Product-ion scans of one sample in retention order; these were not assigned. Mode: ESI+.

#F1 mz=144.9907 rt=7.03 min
121.965, 100 / 131.960, 27

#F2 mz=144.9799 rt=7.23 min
121.965, 100 / 131.960, 31 / 144.981, 40

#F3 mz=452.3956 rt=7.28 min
83.085, 6 / 89.064, 17 / 91.073, 5 /
98.981, 6 / 133.085, 18 / 153.093, 5 /
177.112, 7 / 239.151, 8 / 406.828, 6 /
435.366, 100 / 436.375, 18 / 450.279, 6 /
450.327, 6 / 450.352, 7

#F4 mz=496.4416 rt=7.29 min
89.059, 45 / 99.119, 7 / 133.063, 4 /
133.083, 22 / 173.133, 4 / 177.111, 7 /
224.109, 5 / 236.920, 5 / 262.952, 4 /
272.199, 5 / 283.172, 26 / 284.178, 7 /
291.233, 4 / 308.717, 4 / 347.192, 5 /
479.393, 100 / 480.365, 9 / 480.399, 13

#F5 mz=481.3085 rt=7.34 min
85.098, 4 / 89.057, 4 / 111.102, 4 /
132.938, 3 / 133.089, 5 / 137.129, 5 /
161.133, 5 / 175.134, 4 / 188.104, 3 /
231.174, 3 / 233.170, 5 / 240.237, 5 /
265.161, 3 / 283.267, 20 / 284.261, 8 /
290.163, 4 / 343.235, 3 / 356.307, 3 /
368.806, 3 / 371.106, 3 / 371.688, 3 /
371.757, 4 / 383.275, 3 / 461.358, 4 /
475.861, 3 / 478.298, 3 / 479.337, 3 /
481.307, 100

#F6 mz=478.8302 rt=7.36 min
89.057, 68 / 133.084, 42 / 152.998, 24 /
177.114, 20 / 210.118, 19 / 217.107, 17 /
232.123, 19 / 241.227, 16 / 251.041, 17 /
254.147, 32 / 255.232, 28 / 268.911, 16 /
283.260, 100 / 284.275, 22 / 310.270, 24 /
312.170, 14 / 315.183, 13 / 315.227, 22 /
325.196, 22 / 354.212, 15 / 362.227, 18 /
369.181, 18 / 383.340, 15 / 417.263, 16 /
428.244, 16 / 460.816, 15 / 477.222, 15 /
477.298, 36

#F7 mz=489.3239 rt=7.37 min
89.056, 4 / 102.065, 8 / 108.050, 4 /
125.084, 5 / 146.093, 4 / 155.097, 3 /
161.110, 4 / 175.146, 5 / 176.905, 6 /
177.111, 13 / 188.099, 7 / 221.138, 6 /
232.124, 7 / 233.134, 7 / 243.156, 4 /
243.214, 3 / 249.201, 5 / 276.138, 4 /
297.241, 5 / 329.056, 4 / 346.155, 5 /
373.213, 10 / 429.184, 4 / 478.338, 5 /
478.831, 5 / 481.258, 5 / 487.351, 10 /
489.322, 100

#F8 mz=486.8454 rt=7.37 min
89.057, 54 / 133.084, 58 / 188.102, 49 /
206.139, 30 / 210.107, 31 / 211.123, 22 /
217.105, 39 / 221.139, 22 / 242.086, 21 /
244.156, 21 / 248.074, 29 / 254.136, 26 /
283.182, 29 / 293.215, 27 / 300.291, 29 /
337.242, 25 / 373.215, 100 / 373.710, 21 /
377.211, 47 / 390.747, 25 / 430.280, 29 /
453.386, 31 / 469.306, 21 / 478.326, 50 /
478.836, 44 / 479.283, 26 / 481.260, 27 /
485.334, 42

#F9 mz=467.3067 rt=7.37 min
85.100, 5 / 89.058, 16 / 133.086, 13 /
167.075, 5 / 176.153, 6 / 182.992, 5 /
207.135, 5 / 221.142, 5 / 239.148, 6 /
243.153, 6 / 263.151, 7 / 283.266, 7 /
284.171, 5 / 293.225, 8 / 312.317, 4 /
317.082, 4 / 330.185, 5 / 337.246, 5 /
351.200, 15 / 358.805, 4 / 371.226, 4 /
381.195, 5 / 419.217, 5 / 421.226, 4 /
421.359, 6 / 422.345, 9 / 442.293, 5 /
467.308, 100

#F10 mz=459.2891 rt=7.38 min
133.085, 7 / 144.073, 8 / 149.134, 8 /
256.150, 11 / 261.097, 7 / 261.250, 7 /
283.239, 7 / 283.262, 21 / 284.263, 7 /
309.181, 9 / 313.250, 6 / 320.806, 6 /
373.294, 5 / 378.218, 8 / 445.326, 12 /
457.262, 6 / 457.350, 43 / 459.291, 100

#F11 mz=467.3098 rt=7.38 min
80.052, 4 / 85.099, 3 / 89.059, 7 /
99.117, 2 / 101.094, 4 / 117.084, 4 /
155.095, 3 / 177.115, 6 / 178.117, 2 /
188.093, 4 / 210.114, 5 / 215.148, 2 /
232.131, 7 / 239.163, 3 / 341.212, 3 /
351.203, 8 / 362.226, 3 / 381.273, 3 /
431.341, 2 / 437.231, 3 / 456.240, 2 /
456.326, 6 / 456.825, 3 / 457.325, 2 /
457.805, 3 / 465.187, 3 / 465.377, 4 /
467.312, 100

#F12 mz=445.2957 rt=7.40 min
85.099, 11 / 87.051, 8 / 89.057, 16 /
90.061, 8 / 122.103, 10 / 133.084, 17 /
155.101, 14 / 165.092, 6 / 168.104, 16 /
177.108, 7 / 187.110, 6 / 199.121, 5 /
211.237, 7 / 221.139, 13 / 224.015, 6 /
233.223, 5 / 265.162, 9 / 319.040, 6 /
340.126, 8 / 340.209, 8 / 370.194, 5 /
377.205, 8 / 400.236, 7 / 434.318, 12 /
443.227, 10 / 443.283, 17 / 443.343, 11 /
445.302, 100

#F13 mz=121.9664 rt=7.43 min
121.098, 4 / 121.966, 100 / 122.096, 8

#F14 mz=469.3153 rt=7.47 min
95.089, 4 / 133.086, 17 / 143.066, 5 /
191.179, 4 / 231.077, 5 / 239.142, 5 /
284.260, 4 / 285.271, 5 / 303.017, 4 /
303.125, 3 / 304.155, 5 / 325.227, 4 /
419.030, 3 / 421.355, 5 / 431.347, 4 /
449.383, 5 / 459.277, 4 / 466.356, 4 /
466.546, 7 / 467.216, 3 / 467.266, 4 /
467.317, 9 / 467.363, 3 / 467.815, 5 /
469.313, 100

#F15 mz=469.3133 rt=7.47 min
88.048, 1 / 89.058, 1 / 123.041, 1 /
134.089, 1 / 161.081, 2 / 168.003, 1 /
177.087, 1 / 186.947, 1 / 231.078, 2 /
239.156, 3 / 283.122, 1 / 303.172, 1 /
304.155, 1 / 304.273, 2 / 305.247, 1 /
422.362, 1 / 444.223, 1 / 448.336, 1 /
448.383, 1 / 449.361, 2 / 450.375, 1 /
458.543, 1 / 461.062, 2 / 465.839, 1 /
466.535, 1 / 467.291, 2 / 469.313, 100

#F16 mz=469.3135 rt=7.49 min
89.062, 1 / 109.101, 1 / 127.144, 1 /
133.088, 1 / 141.121, 1 / 177.113, 1 /
187.050, 1 / 231.079, 1 / 235.966, 1 /
239.127, 1 / 240.237, 1 / 270.138, 1 /
277.214, 1 / 291.228, 1 / 331.221, 1 /
333.184, 1 / 387.998, 1 / 411.300, 2 /
441.847, 1 / 449.351, 1 / 449.373, 1 /
451.293, 1 / 451.365, 1 / 453.348, 1 /
466.550, 1 / 467.345, 1 / 469.315, 100

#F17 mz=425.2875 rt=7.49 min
83.085, 2 / 99.078, 2 / 149.026, 2 /
165.088, 2 / 179.090, 3 / 251.244, 2 /
284.970, 2 / 390.284, 2 / 423.315, 2 /
425.290, 100

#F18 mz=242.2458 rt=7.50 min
83.084, 5 / 84.079, 6 / 85.101, 5 /
114.137, 4 / 120.088, 5 / 130.158, 5 /
139.108, 6 / 203.885, 6 / 213.092, 4 /
242.248, 100

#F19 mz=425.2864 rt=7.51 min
144.092, 7 / 162.904, 7 / 177.087, 5 /
211.240, 5 / 233.173, 7 / 284.820, 5 /
302.186, 7 / 307.259, 11 / 307.292, 6 /
351.118, 9 / 356.052, 5 / 363.438, 7 /
379.304, 9 / 382.329, 4 / 405.240, 7 /
423.212, 8 / 423.479, 6 / 425.283, 100

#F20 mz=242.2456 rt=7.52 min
75.020, 4 / 83.081, 8 / 84.076, 4 /
85.100, 11 / 127.144, 5 / 172.989, 3 /
177.137, 6 / 214.216, 4 / 214.870, 3 /
223.167, 4 / 242.248, 100

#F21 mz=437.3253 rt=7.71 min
85.103, 4 / 89.057, 6 / 95.084, 6 /
98.983, 80 / 113.132, 4 / 116.995, 6 /
119.069, 6 / 238.067, 6 / 242.287, 6 /
283.126, 4 / 284.208, 8 / 377.272, 4 /
378.245, 4 / 379.224, 4 / 400.277, 4 /
437.320, 100

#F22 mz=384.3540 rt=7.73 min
81.063, 8 / 83.084, 12 / 95.082, 6 /
99.133, 5 / 100.074, 21 / 135.076, 7 /
139.109, 8 / 149.135, 11 / 154.071, 6 /
161.093, 5 / 222.996, 9 / 226.220, 6 /
233.096, 6 / 240.233, 8 / 257.128, 6 /
297.276, 6 / 303.297, 6 / 321.320, 18 /
322.326, 7 / 338.344, 100 / 339.346, 13 /
340.352, 9 / 341.878, 5 / 345.159, 5 /
366.411, 6 / 381.739, 5

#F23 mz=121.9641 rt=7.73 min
105.073, 7 / 121.964, 100

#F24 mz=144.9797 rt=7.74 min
121.964, 100 / 131.960, 27 / 144.981, 34

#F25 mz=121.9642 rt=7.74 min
98.951, 7 / 103.954, 5 / 113.961, 6 /
121.965, 100

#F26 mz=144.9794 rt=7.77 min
121.965, 100 / 131.959, 30 / 144.980, 30

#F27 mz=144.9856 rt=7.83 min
121.964, 100 / 123.964, 4 / 131.961, 25

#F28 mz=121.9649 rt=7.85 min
80.937, 5 / 121.963, 100

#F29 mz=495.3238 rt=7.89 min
83.087, 6 / 89.057, 12 / 118.998, 5 /
133.084, 38 / 144.078, 5 / 151.077, 5 /
166.088, 6 / 177.110, 8 / 183.205, 5 /
212.157, 7 / 212.961, 7 / 251.182, 5 /
268.283, 4 / 283.173, 5 / 284.817, 5 /
311.292, 71 / 312.299, 26 / 340.998, 6 /
364.082, 5 / 453.822, 5 / 465.379, 6 /
475.837, 5 / 480.130, 5 / 492.532, 5 /
493.209, 5 / 493.338, 10 / 493.545, 10 /
495.325, 100

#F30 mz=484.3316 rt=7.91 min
81.029, 18 / 109.100, 26 / 117.089, 21 /
122.966, 17 / 123.111, 19 / 127.146, 17 /
143.109, 15 / 149.097, 18 / 163.104, 26 /
173.145, 17 / 179.943, 14 / 254.139, 30 /
311.291, 100 / 335.085, 19 / 343.752, 17 /
359.248, 20 / 368.672, 19 / 400.235, 14 /
403.775, 24 / 431.371, 15 / 447.265, 13 /
458.962, 11 / 465.209, 18 / 465.407, 15 /
466.289, 16 / 481.360, 24 / 482.310, 29

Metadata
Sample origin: Homo sapiens
MS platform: maXis impact HD
Method: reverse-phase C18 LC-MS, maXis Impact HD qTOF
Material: stool (fecal swab)
Extract: 90% ethanol-water
Study: American Gut Phase 1 - Metabolomics
Keywords: human, stool, fecal, metabolome
